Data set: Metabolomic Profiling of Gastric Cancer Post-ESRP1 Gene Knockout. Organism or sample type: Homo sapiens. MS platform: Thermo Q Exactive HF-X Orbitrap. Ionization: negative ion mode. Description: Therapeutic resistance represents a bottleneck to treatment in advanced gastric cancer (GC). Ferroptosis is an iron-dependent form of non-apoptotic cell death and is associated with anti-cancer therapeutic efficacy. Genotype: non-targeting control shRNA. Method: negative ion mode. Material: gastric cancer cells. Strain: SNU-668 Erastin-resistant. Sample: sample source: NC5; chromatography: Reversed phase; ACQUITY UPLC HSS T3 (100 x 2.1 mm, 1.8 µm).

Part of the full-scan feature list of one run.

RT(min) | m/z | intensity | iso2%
3.85 | 128.891 | 2.6e6 | -
3.86 | 110.925 | 1.4e6 | -
3.86 | 484.240 | 5.9e5 | -
3.86 | 197.859 | 3.0e5 | -
3.87 | 188.092 | 1.6e6 | -
3.87 | 80.974 | 2.4e6 | -
3.87 | 102.956 | 2.1e6 | -
3.87 | 614.760 | 2.8e5 | -
3.89 | 344.182 | 4.0e5 | -
3.89 | 125.872 | 3.8e5 | -
3.89 | 110.925 | 1.5e6 | -
3.89 | 131.070 | 6.4e5 | -
3.89 | 159.981 | 3.1e5 | -
3.90 | 530.246 | 6.8e5 | -
3.90 | 678.789 | 4.0e5 | -
3.90 | 89.039 | 3.4e5 | -
3.91 | 128.891 | 2.4e6 | -
3.91 | 96.959 | 2.4e6 | -
3.91 | 652.210 | 3.5e5 | -
3.92 | 92.927 | 3.1e6 | -
3.92 | 197.755 | 3.0e5 | -
3.93 | 215.868 | 1.9e6 | -
3.93 | 358.198 | 9.9e5 | -
3.93 | 613.283 | 3.7e5 | -
3.93 | 226.966 | 9.2e5 | -
3.93 | 331.086 | 3.6e5 | -
3.94 | 92.927 | 3.2e6 | -
3.94 | 102.956 | 1.9e6 | -
3.94 | 318.146 | 3.6e5 | -
3.94 | 89.009 | 2.9e5 | -
3.94 | 309.104 | 3.1e5 | -
3.95 | 659.252 | 8.5e5 | -
3.95 | 92.927 | 3.0e6 | -
3.95 | 159.065 | 1.1e6 | -
3.96 | 110.925 | 1.6e6 | -
3.96 | 92.927 | 3.1e6 | -
3.96 | 102.956 | 2.0e6 | -
3.96 | 197.858 | 3.1e5 | -
3.97 | 743.405 | 1.4e6 | 11
3.97 | 108.901 | 6.6e5 | -
3.97 | 243.171 | 4.0e5 | -
3.98 | 80.974 | 2.7e6 | -
3.98 | 229.119 | 1.1e6 | -
3.98 | 90.986 | 7.4e5 | -
3.98 | 344.182 | 3.4e5 | -
3.99 | 228.043 | 7.9e5 | -
3.99 | 285.989 | 7.7e5 | 79
3.99 | 250.025 | 6.6e5 | -
3.99 | 306.047 | 5.5e5 | -
3.99 | 219.845 | 4.3e5 | -
3.99 | 260.054 | 3.5e5 | -
3.99 | 130.086 | 2.0e6 | -
3.99 | 74.024 | 7.5e5 | -
3.99 | 296.018 | 7.0e5 | 61
3.99 | 295.106 | 4.7e5 | -
3.99 | 230.040 | 2.9e5 | -
4.00 | 112.985 | 3.4e6 | -
4.01 | 110.925 | 1.5e6 | -
4.01 | 125.872 | 4.6e5 | -
4.02 | 102.956 | 2.0e6 | -
4.03 | 108.901 | 6.9e5 | -
4.03 | 92.927 | 3.2e6 | -
4.03 | 376.153 | 2.8e5 | -
4.04 | 241.119 | 1.0e6 | -
4.04 | 80.974 | 2.9e6 | -
4.04 | 102.956 | 2.4e6 | -
4.04 | 96.959 | 2.2e6 | -
4.04 | 350.135 | 5.3e5 | -
4.04 | 430.138 | 3.6e5 | -
4.06 | 112.985 | 3.6e6 | -
4.06 | 128.891 | 3.1e6 | -
4.06 | 80.974 | 2.6e6 | -
4.06 | 104.953 | 8.3e5 | -
4.08 | 89.008 | 2.9e5 | -
4.08 | 80.974 | 2.9e6 | -
4.09 | 344.182 | 3.0e6 | -
4.09 | 92.927 | 3.5e6 | -
4.09 | 110.925 | 1.8e6 | -
4.10 | 102.956 | 2.2e6 | -
4.10 | 80.974 | 2.8e6 | -
4.10 | 82.971 | 1.3e6 | -
4.11 | 401.240 | 2.5e6 | -
4.11 | 108.901 | 7.8e5 | -
4.11 | 159.981 | 3.6e5 | -
4.12 | 92.927 | 3.7e6 | -
4.12 | 197.858 | 3.3e5 | -
4.12 | 338.245 | 9.6e5 | -
4.14 | 102.956 | 2.2e6 | -
4.15 | 89.039 | 3.5e5 | -
4.15 | 128.891 | 3.6e6 | -
4.15 | 104.953 | 8.2e5 | -
4.15 | 216.124 | 3.5e5 | -
4.16 | 110.925 | 2.0e6 | -
4.16 | 615.346 | 2.8e5 | -
4.16 | 92.927 | 3.7e6 | -
4.17 | 108.901 | 7.2e5 | -
4.17 | 408.141 | 3.3e5 | -
4.17 | 243.171 | 2.9e5 | -
4.18 | 80.974 | 3.1e6 | -
4.18 | 96.959 | 2.0e6 | -
4.18 | 221.851 | 7.1e5 | -
4.19 | 223.848 | 7.3e5 | -
4.19 | 495.209 | 5.6e5 | -
4.19 | 110.925 | 2.1e6 | -
4.19 | 844.893 | 4.8e5 | -
4.19 | 187.006 | 3.1e5 | -
4.19 | 116.927 | 3.2e6 | -
4.19 | 289.101 | 1.1e6 | -
4.19 | 333.091 | 4.1e5 | -
4.20 | 845.395 | 5.4e5 | -
4.21 | 96.969 | 1.2e6 | -
4.21 | 108.901 | 7.6e5 | -
4.21 | 80.974 | 2.7e6 | -
4.22 | 197.756 | 3.2e5 | -
4.22 | 198.808 | 7.9e5 | -
4.23 | 112.985 | 3.6e6 | -
4.23 | 130.983 | 1.7e6 | -
4.23 | 179.841 | 8.4e5 | -
4.23 | 259.816 | 9.4e5 | -
4.24 | 92.927 | 3.6e6 | -
4.24 | 110.925 | 2.1e6 | -
4.24 | 241.119 | 2.3e6 | -
4.24 | 102.956 | 2.3e6 | -
4.24 | 644.262 | 3.3e5 | -
4.24 | 294.118 | 3.2e5 | -
4.25 | 90.987 | 6.9e5 | -
4.25 | 120.954 | 1.7e6 | -
4.25 | 89.039 | 3.0e5 | -
4.26 | 293.114 | 1.8e6 | -
4.26 | 757.355 | 3.5e5 | -
4.26 | 989.361 | 6.7e5 | -
4.26 | 110.925 | 1.8e6 | -
4.26 | 108.901 | 7.5e5 | -
4.26 | 990.364 | 4.3e5 | -
4.27 | 89.008 | 3.1e5 | -
4.27 | 132.867 | 5.9e5 | -
4.27 | 1049.475 | 2.9e5 | -
4.28 | 112.985 | 3.6e6 | -
4.28 | 1034.493 | 5.5e5 | -
4.29 | 96.959 | 2.0e6 | -
4.29 | 161.849 | 4.1e5 | -
4.29 | 116.927 | 3.0e6 | -
4.29 | 110.925 | 2.0e6 | -
4.30 | 80.974 | 2.9e6 | -
4.30 | 82.971 | 1.3e6 | -
4.30 | 108.901 | 7.6e5 | -
4.31 | 867.818 | 3.4e5 | -
4.31 | 197.859 | 2.9e5 | -
4.32 | 786.873 | 3.5e5 | -
4.33 | 102.956 | 2.3e6 | -
4.33 | 96.959 | 2.0e6 | -
4.33 | 267.073 | 7.5e5 | -
4.34 | 116.927 | 3.2e6 | -
4.34 | 751.313 | 5.5e5 | -
4.34 | 436.172 | 5.8e5 | -
4.34 | 501.284 | 3.1e5 | -
4.36 | 110.925 | 2.1e6 | -
4.37 | 90.986 | 7.7e5 | -
4.37 | 80.974 | 3.1e6 | -
4.38 | 112.985 | 3.6e6 | -
4.38 | 102.956 | 2.3e6 | -
4.38 | 96.959 | 1.9e6 | -
4.39 | 116.071 | 7.8e5 | -
4.39 | 91.018 | 6.4e5 | -
4.40 | 108.901 | 8.9e5 | -
4.40 | 104.953 | 8.9e5 | -
4.41 | 90.987 | 5.5e5 | -
4.42 | 189.870 | 5.0e5 | -
4.42 | 197.859 | 3.1e5 | -
4.42 | 89.039 | 3.0e5 | -
4.42 | 538.287 | 4.8e5 | -
4.43 | 131.070 | 4.9e5 | -
4.43 | 378.167 | 3.9e5 | -
4.43 | 112.985 | 3.6e6 | -
4.43 | 257.819 | 2.6e6 | -
4.44 | 178.977 | 1.4e6 | -
4.44 | 163.897 | 6.4e5 | -
4.45 | 112.985 | 3.5e6 | -
4.45 | 116.927 | 2.7e6 | -
4.46 | 110.925 | 2.3e6 | -
4.46 | 120.954 | 1.7e6 | -
4.47 | 211.830 | 4.0e5 | -
4.47 | 89.008 | 3.2e5 | -
4.49 | 372.214 | 5.4e5 | -
4.49 | 112.985 | 3.3e6 | -
4.50 | 80.974 | 3.6e6 | -
4.50 | 96.969 | 1.1e6 | -
4.50 | 197.097 | 5.0e5 | -
4.50 | 102.956 | 2.5e6 | -
4.51 | 116.927 | 3.0e6 | -
4.51 | 89.039 | 3.0e5 | -
4.51 | 82.971 | 1.4e6 | -
4.51 | 197.859 | 3.2e5 | -
4.51 | 209.833 | 2.8e6 | -
4.51 | 110.925 | 2.4e6 | -
4.51 | 101.023 | 5.3e5 | -
4.51 | 127.869 | 2.9e5 | -
4.52 | 130.983 | 1.6e6 | -
4.52 | 275.104 | 7.8e5 | -
4.54 | 94.924 | 3.0e6 | -
4.54 | 110.925 | 2.5e6 | -
4.54 | 227.038 | 5.4e5 | -
4.54 | 150.982 | 2.8e5 | -
4.56 | 80.974 | 3.4e6 | -
4.57 | 102.956 | 2.4e6 | -
4.58 | 112.984 | 3.6e6 | -
4.58 | 186.113 | 3.4e6 | -
4.58 | 110.925 | 2.3e6 | -
4.58 | 96.959 | 2.1e6 | -
4.58 | 130.983 | 1.5e6 | -
4.58 | 300.193 | 2.8e5 | -
4.60 | 80.974 | 3.6e6 | -
4.60 | 96.959 | 2.0e6 | -
4.60 | 102.956 | 2.4e6 | -
4.60 | 473.224 | 3.1e5 | -
4.61 | 287.143 | 7.0e5 | -
4.61 | 91.006 | 3.1e5 | -
4.63 | 358.198 | 4.3e5 | -
4.63 | 277.156 | 4.7e5 | -
4.64 | 112.985 | 3.4e6 | -
4.64 | 110.925 | 2.7e6 | -
4.64 | 451.328 | 9.2e5 | -
4.64 | 209.045 | 4.0e5 | -
4.67 | 94.924 | 3.2e6 | -
4.67 | 165.055 | 2.2e6 | -
4.67 | 164.839 | 4.3e5 | -
4.68 | 110.925 | 2.5e6 | -
4.69 | 211.113 | 1.5e6 | -
4.69 | 570.798 | 9.2e5 | -
4.71 | 169.833 | 7.0e5 | -
4.71 | 968.885 | 4.1e5 | -
4.71 | 978.870 | 2.9e5 | -
4.72 | 112.985 | 3.4e6 | -
4.72 | 110.925 | 2.8e6 | -
4.72 | 116.927 | 2.6e6 | -
4.72 | 96.969 | 1.1e6 | -
4.73 | 80.974 | 3.6e6 | -
4.73 | 372.213 | 3.9e5 | -
4.73 | 102.956 | 2.4e6 | -
4.74 | 967.883 | 6.8e5 | -
4.74 | 82.971 | 1.6e6 | -
4.74 | 358.198 | 1.8e6 | -
4.74 | 134.864 | 5.4e5 | -
4.75 | 340.187 | 3.7e5 | -
4.75 | 132.980 | 3.2e5 | -
4.75 | 197.754 | 3.0e5 | -
4.75 | 90.987 | 8.5e5 | -
4.76 | 91.006 | 3.8e5 | -
4.76 | 108.901 | 1.1e6 | -
4.76 | 167.836 | 5.0e5 | -
4.77 | 112.985 | 3.6e6 | -
4.77 | 102.956 | 2.3e6 | -
4.77 | 150.953 | 2.9e5 | -
4.78 | 80.974 | 3.6e6 | -
4.78 | 130.983 | 1.6e6 | -
4.78 | 731.346 | 3.9e5 | -
4.80 | 154.898 | 5.9e5 | -
4.80 | 206.972 | 3.7e5 | -
4.80 | 818.324 | 3.5e5 | -
4.80 | 89.008 | 3.1e5 | -
4.81 | 110.925 | 3.0e6 | -
4.82 | 111.019 | 1.7e6 | -
4.82 | 110.925 | 3.0e6 | -
4.82 | 104.953 | 9.3e5 | -
4.82 | 184.097 | 3.0e5 | -
4.83 | 102.956 | 2.5e6 | -
4.84 | 112.985 | 3.6e6 | -
4.85 | 130.983 | 1.4e6 | -
4.85 | 745.293 | 4.6e5 | -
4.85 | 102.956 | 2.7e6 | -
4.86 | 130.086 | 2.1e6 | -
4.86 | 238.085 | 3.3e5 | -
4.86 | 94.924 | 3.7e6 | -
4.86 | 745.795 | 3.8e5 | -
4.86 | 296.031 | 3.5e5 | -
4.86 | 197.859 | 3.4e5 | -
4.87 | 260.067 | 3.4e5 | -
4.87 | 112.985 | 3.6e6 | -
4.88 | 80.974 | 3.4e6 | -
4.88 | 116.927 | 2.6e6 | -
4.89 | 500.272 | 5.6e5 | -
4.90 | 173.081 | 1.4e6 | -
4.90 | 274.112 | 3.2e5 | -
4.92 | 121.943 | 5.8e5 | -
4.92 | 204.066 | 3.9e5 | -
4.92 | 110.925 | 2.9e6 | -
4.93 | 197.860 | 3.4e5 | -
4.93 | 162.875 | 2.9e5 | -
4.94 | 94.924 | 3.6e6 | -
4.94 | 110.925 | 3.1e6 | -
4.94 | 102.956 | 2.5e6 | -
4.94 | 203.844 | 6.3e5 | -
4.94 | 358.198 | 1.2e6 | -
4.95 | 82.971 | 1.8e6 | -
4.96 | 102.956 | 2.7e6 | -
4.97 | 114.919 | 5.8e5 | -
5.00 | 195.861 | 2.8e5 | -
5.01 | 693.772 | 6.8e5 | -
5.01 | 112.985 | 3.7e6 | -
5.01 | 720.354 | 3.4e5 | -
5.02 | 694.274 | 4.7e5 | -
5.03 | 156.895 | 4.5e5 | -
5.03 | 131.889 | 1.0e6 | -
5.03 | 600.389 | 4.0e5 | 56
5.04 | 177.844 | 9.1e5 | -
5.04 | 181.838 | 3.6e5 | -
5.04 | 330.015 | 3.0e5 | -
5.05 | 102.956 | 2.5e6 | -
5.06 | 392.182 | 3.1e5 | -
5.06 | 110.925 | 3.2e6 | -
5.06 | 116.927 | 2.3e6 | -
5.07 | 112.985 | 3.6e6 | -
5.08 | 110.925 | 3.4e6 | -
5.08 | 139.006 | 4.7e5 | -
5.08 | 172.842 | 4.5e5 | -
5.08 | 130.983 | 1.8e6 | -
5.09 | 111.019 | 1.7e6 | -
5.10 | 112.985 | 3.8e6 | -
5.10 | 751.286 | 5.6e5 | -
5.10 | 102.956 | 2.6e6 | -
5.11 | 96.921 | 7.2e5 | -
5.11 | 110.925 | 3.1e6 | -
5.12 | 89.039 | 3.2e5 | -
5.12 | 160.879 | 3.2e5 | -
5.12 | 108.901 | 1.4e6 | -
5.13 | 111.019 | 1.7e6 | -
5.13 | 247.082 | 7.3e5 | -
5.13 | 154.868 | 5.2e5 | -
5.13 | 159.981 | 3.7e5 | -
5.13 | 343.088 | 2.9e5 | -
5.14 | 307.112 | 2.3e6 | -
5.14 | 275.104 | 7.0e5 | -
5.14 | 149.952 | 3.6e5 | -
5.15 | 111.019 | 1.6e6 | -
5.16 | 392.182 | 4.7e5 | -
5.16 | 146.866 | 3.0e5 | -
5.17 | 229.134 | 7.8e5 | -
5.17 | 110.925 | 3.4e6 | -
5.17 | 144.045 | 4.4e5 | -
5.18 | 409.047 | 3.3e5 | -
5.19 | 112.985 | 3.5e6 | -
5.22 | 110.925 | 3.5e6 | -
5.22 | 557.329 | 6.8e5 | -
5.22 | 163.846 | 4.1e5 | -
5.23 | 134.894 | 2.8e6 | -
5.23 | 110.925 | 3.5e6 | -
5.24 | 112.985 | 3.6e6 | -
5.24 | 167.836 | 5.6e5 | -
5.25 | 202.090 | 3.4e5 | -
5.26 | 110.925 | 3.6e6 | -
5.26 | 102.956 | 2.8e6 | -
5.26 | 171.831 | 4.1e5 | -
5.26 | 90.999 | 4.0e5 | -
5.27 | 96.959 | 1.6e6 | -
5.27 | 174.839 | 4.8e5 | -
5.27 | 112.985 | 3.5e6 | -
5.27 | 121.955 | 3.6e5 | -
5.27 | 150.953 | 3.1e5 | -
5.29 | 301.159 | 1.5e6 | -
5.29 | 217.108 | 6.4e5 | -
5.29 | 150.982 | 2.9e5 | -
5.30 | 93.007 | 6.2e5 | -
5.31 | 150.953 | 3.1e5 | -
5.32 | 237.076 | 5.9e5 | -
5.32 | 927.478 | 5.0e5 | -
5.32 | 134.894 | 2.9e6 | -
5.34 | 108.901 | 1.5e6 | -
5.34 | 110.925 | 3.7e6 | -
5.34 | 102.956 | 2.7e6 | -
5.36 | 120.954 | 2.1e6 | -
5.38 | 168.948 | 5.6e5 | -
5.38 | 150.953 | 3.8e5 | -
5.38 | 264.181 | 3.6e5 | -
5.39 | 119.946 | 1.9e6 | -
5.39 | 200.805 | 4.6e5 | -
5.39 | 139.006 | 4.3e5 | -
5.39 | 144.869 | 3.4e5 | -
5.39 | 112.985 | 3.5e6 | -
5.40 | 91.006 | 3.4e5 | -
5.40 | 90.986 | 8.5e5 | -
5.41 | 102.956 | 2.7e6 | -
5.41 | 138.891 | 2.9e5 | -
5.41 | 108.901 | 1.6e6 | -
5.42 | 926.425 | 5.1e5 | -
5.43 | 160.878 | 3.5e5 | -
5.43 | 925.924 | 3.4e5 | -
5.44 | 120.954 | 2.1e6 | -
5.44 | 111.019 | 1.8e6 | -
5.45 | 102.956 | 2.8e6 | -
5.47 | 572.253 | 5.7e5 | -
5.48 | 170.846 | 3.0e5 | -
5.49 | 196.879 | 3.3e5 | -
5.49 | 148.983 | 3.2e5 | -
5.49 | 150.953 | 3.0e5 | -
5.50 | 162.878 | 3.6e5 | -
5.50 | 120.954 | 2.2e6 | -
5.50 | 104.959 | 7.8e5 | -
5.50 | 211.953 | 5.4e5 | -
5.51 | 102.956 | 3.0e6 | -
5.51 | 241.054 | 6.2e5 | -
